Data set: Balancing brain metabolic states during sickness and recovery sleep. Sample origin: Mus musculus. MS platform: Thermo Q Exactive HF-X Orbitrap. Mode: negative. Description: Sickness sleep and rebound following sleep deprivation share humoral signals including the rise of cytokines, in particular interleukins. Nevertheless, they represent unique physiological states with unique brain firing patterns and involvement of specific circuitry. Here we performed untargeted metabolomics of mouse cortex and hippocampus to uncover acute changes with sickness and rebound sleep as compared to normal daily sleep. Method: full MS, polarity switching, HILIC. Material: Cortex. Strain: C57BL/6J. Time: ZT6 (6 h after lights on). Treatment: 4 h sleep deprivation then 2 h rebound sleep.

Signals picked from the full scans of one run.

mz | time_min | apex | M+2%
174.9690 | 10.97 | 2.6e6 | -
966.7957 | 10.97 | 2.0e6 | -
174.9834 | 10.97 | 8.0e5 | -
249.8846 | 10.97 | 7.8e5 | -
156.9498 | 10.99 | 3.1e6 | -
76.9700 | 10.99 | 3.4e5 | -
879.8153 | 11.01 | 4.9e5 | -
394.8365 | 11.01 | 4.3e5 | -
174.9783 | 11.03 | 7.1e5 | -
386.8577 | 11.03 | 5.7e5 | -
107.9633 | 11.03 | 4.3e5 | -
448.8969 | 11.03 | 2.9e5 | -
105.0555 | 11.04 | 5.2e5 | -
174.9288 | 11.04 | 5.0e5 | -
96.9599 | 11.06 | 3.3e6 | -
88.9879 | 11.06 | 1.4e6 | -
174.9678 | 11.06 | 9.6e5 | -
234.9356 | 11.06 | 7.0e5 | -
85.0294 | 11.08 | 6.4e5 | -
173.0092 | 11.10 | 1.8e6 | -
129.0191 | 11.10 | 9.0e5 | -
216.9251 | 11.10 | 5.5e5 | -
350.9002 | 11.10 | 4.6e5 | -
103.9987 | 11.10 | 3.5e5 | -
138.9705 | 11.12 | 2.4e6 | -
166.9748 | 11.12 | 3.8e5 | -
350.9102 | 11.14 | 9.5e5 | -
174.9995 | 11.14 | 8.4e5 | -
342.9387 | 11.14 | 7.8e5 | -
889.8010 | 11.14 | 3.6e5 | -
98.9558 | 11.17 | 6.9e5 | -
158.1264 | 11.19 | 4.9e5 | -
273.9233 | 11.19 | 3.7e5 | -
448.8878 | 11.21 | 2.0e6 | -
68.2318 | 11.21 | 4.6e5 | -
68.2324 | 11.21 | 3.4e5 | -
254.9134 | 11.21 | 3.0e5 | -
482.9609 | 11.23 | 9.2e5 | -
196.9232 | 11.23 | 3.9e5 | -
374.8868 | 11.23 | 2.7e5 | -
234.9357 | 11.25 | 8.0e5 | -
372.9845 | 11.25 | 3.4e5 | -
116.9642 | 11.25 | 3.0e5 | -
93.0344 | 11.27 | 3.8e6 | -
96.9695 | 11.27 | 3.5e6 | -
275.0172 | 11.27 | 1.2e6 | -
84.0090 | 11.29 | 2.0e6 | -
450.9811 | 11.29 | 9.5e5 | -
272.8874 | 11.29 | 5.8e5 | -
121.0293 | 11.31 | 4.2e6 | -
156.9499 | 11.31 | 1.2e6 | -
442.0167 | 11.32 | 3.4e6 | -
220.5047 | 11.32 | 4.0e5 | -
617.9808 | 11.32 | 3.6e5 | -
156.0302 | 11.32 | 3.0e5 | -
180.5215 | 11.32 | 3.0e5 | -
138.0195 | 11.34 | 3.6e6 | -
219.1752 | 11.34 | 3.2e6 | -
350.9078 | 11.34 | 8.2e5 | -
352.8995 | 11.34 | 8.1e5 | -
967.2975 | 11.34 | 3.6e5 | -
143.1075 | 11.36 | 3.1e6 | -
192.0229 | 11.36 | 2.8e6 | -
87.0086 | 11.36 | 3.8e5 | -
147.0297 | 11.38 | 3.0e5 | -
101.0606 | 11.40 | 3.6e6 | -
126.0307 | 11.40 | 2.7e5 | -
174.9610 | 11.42 | 3.5e6 | -
174.9668 | 11.42 | 5.6e5 | -
366.9833 | 11.44 | 1.6e6 | -
174.9357 | 11.44 | 1.4e6 | -
156.9500 | 11.44 | 9.0e5 | -
147.0297 | 11.44 | 5.0e5 | -
173.0091 | 11.44 | 4.5e5 | -
168.9906 | 11.45 | 1.8e6 | -
190.9976 | 11.45 | 5.3e5 | -
138.9353 | 11.45 | 5.2e5 | -
604.0698 | 11.45 | 3.0e5 | -
191.0149 | 11.47 | 5.9e5 | -
157.1232 | 11.49 | 4.1e6 | -
241.0117 | 11.51 | 3.5e5 | -
307.8760 | 11.51 | 2.9e5 | -
217.8932 | 11.53 | 3.4e5 | -
93.0345 | 11.55 | 3.6e6 | -
169.4922 | 11.55 | 4.4e5 | -
101.0606 | 11.57 | 4.1e6 | -
514.9524 | 11.57 | 4.1e6 | 3
143.1077 | 11.57 | 3.1e6 | -
174.9386 | 11.57 | 2.7e6 | -
73.0294 | 11.57 | 1.9e6 | -
690.9172 | 11.57 | 9.8e5 | -
305.8751 | 11.57 | 5.8e5 | -
612.7580 | 11.57 | 5.1e5 | -
259.0222 | 11.57 | 4.0e5 | -
960.8293 | 11.57 | 4.0e5 | -
326.8451 | 11.57 | 3.5e5 | -
205.0351 | 11.58 | 1.9e6 | -
394.8368 | 11.58 | 4.0e5 | -
872.8475 | 11.58 | 2.8e5 | -
967.7977 | 11.58 | 2.7e5 | -
138.0195 | 11.60 | 3.5e6 | -
88.0403 | 11.60 | 4.6e5 | -
314.8993 | 11.62 | 4.0e6 | -
156.9615 | 11.62 | 8.9e5 | -
171.1027 | 11.62 | 3.1e5 | -
121.0293 | 11.64 | 3.7e6 | -
174.9372 | 11.64 | 2.6e6 | -
112.0515 | 11.64 | 1.7e6 | -
170.9969 | 11.64 | 2.8e5 | -
350.9084 | 11.66 | 6.6e5 | -
440.9156 | 11.66 | 3.8e5 | -
121.0293 | 11.70 | 3.8e6 | -
368.9990 | 11.70 | 9.2e5 | -
264.9518 | 11.70 | 7.6e5 | -
528.8638 | 11.70 | 3.8e5 | -
174.9746 | 11.72 | 2.5e6 | -
156.9617 | 11.72 | 7.2e5 | -
117.0192 | 11.72 | 4.9e5 | -
183.9957 | 11.72 | 4.1e5 | -
230.5295 | 11.73 | 9.0e5 | -
156.9496 | 11.73 | 6.6e5 | -
462.0667 | 11.73 | 5.1e5 | -
174.9708 | 11.75 | 5.3e5 | -
87.0450 | 11.77 | 2.6e6 | -
254.9228 | 11.77 | 4.5e5 | -
176.9356 | 11.79 | 2.3e6 | -
176.9605 | 11.81 | 4.4e6 | -
138.0195 | 11.81 | 3.8e6 | -
219.1752 | 11.81 | 3.3e6 | -
87.0450 | 11.81 | 3.2e6 | -
143.1075 | 11.81 | 3.2e6 | -
174.9383 | 11.81 | 2.4e6 | -
156.9500 | 11.81 | 6.2e5 | -
350.9102 | 11.81 | 5.5e5 | -
157.1231 | 11.83 | 4.0e6 | -
121.0294 | 11.83 | 3.8e6 | -
156.9310 | 11.83 | 5.8e5 | -
147.9373 | 11.83 | 3.8e5 | -
454.8353 | 11.83 | 2.9e5 | -
174.9755 | 11.85 | 2.5e6 | -
129.0919 | 11.85 | 2.5e6 | -
296.8819 | 11.85 | 7.7e5 | -
156.9618 | 11.85 | 7.5e5 | -
86.9753 | 11.85 | 5.7e5 | -
350.9329 | 11.85 | 5.3e5 | -
278.8714 | 11.85 | 5.2e5 | -
890.7872 | 11.85 | 3.4e5 | -
121.0293 | 11.86 | 4.2e6 | -
432.8658 | 11.86 | 1.3e6 | -
93.0344 | 11.90 | 3.7e6 | -
174.9372 | 11.90 | 2.3e6 | -
174.9740 | 11.90 | 1.8e6 | -
608.8303 | 11.90 | 2.7e5 | -
115.0762 | 11.92 | 4.3e6 | -
101.0606 | 11.92 | 4.0e6 | -
176.9356 | 11.92 | 2.1e6 | -
332.9098 | 11.92 | 1.4e6 | -
151.0399 | 11.92 | 7.9e5 | -
156.9296 | 11.92 | 6.8e5 | -
320.9778 | 11.92 | 2.7e5 | -
157.1231 | 11.94 | 3.7e6 | -
219.1752 | 11.94 | 3.3e6 | -
521.9830 | 11.94 | 1.1e6 | -
129.0919 | 11.96 | 2.5e6 | -
579.0269 | 11.96 | 7.8e5 | -
174.9437 | 11.96 | 5.5e5 | -
174.9693 | 11.96 | 4.4e5 | -
168.9906 | 11.98 | 1.4e6 | -
129.0191 | 11.99 | 6.8e5 | -
156.9617 | 11.99 | 6.4e5 | -
174.9987 | 11.99 | 3.5e5 | -
173.0091 | 11.99 | 2.7e5 | -
338.9884 | 12.01 | 3.2e6 | -
514.9522 | 12.01 | 8.1e5 | -
138.0195 | 12.03 | 3.6e6 | -
143.1075 | 12.05 | 3.0e6 | -
101.0606 | 12.07 | 4.1e6 | -
96.9695 | 12.07 | 2.9e6 | -
237.0072 | 12.07 | 5.8e5 | -
334.8892 | 12.07 | 5.6e5 | -
177.9256 | 12.07 | 3.2e5 | -
174.2847 | 12.09 | 2.9e5 | -
354.8790 | 12.11 | 5.9e5 | -
174.9380 | 12.14 | 2.1e6 | -
156.9297 | 12.14 | 6.4e5 | -
710.8346 | 12.14 | 2.7e5 | -
93.0344 | 12.16 | 3.7e6 | -
138.0195 | 12.16 | 3.7e6 | -
176.9605 | 12.16 | 3.6e6 | -
272.9239 | 12.16 | 3.2e6 | -
87.0450 | 12.16 | 2.9e6 | -
174.9523 | 12.16 | 2.3e6 | -
236.9122 | 12.18 | 9.7e5 | -
121.0293 | 12.22 | 4.0e6 | -
138.0194 | 12.22 | 3.4e6 | -
214.9365 | 12.22 | 2.1e6 | -
350.9731 | 12.24 | 3.8e5 | -
174.9752 | 12.26 | 2.0e6 | -
112.0515 | 12.26 | 1.9e6 | -
102.0559 | 12.26 | 7.7e5 | -
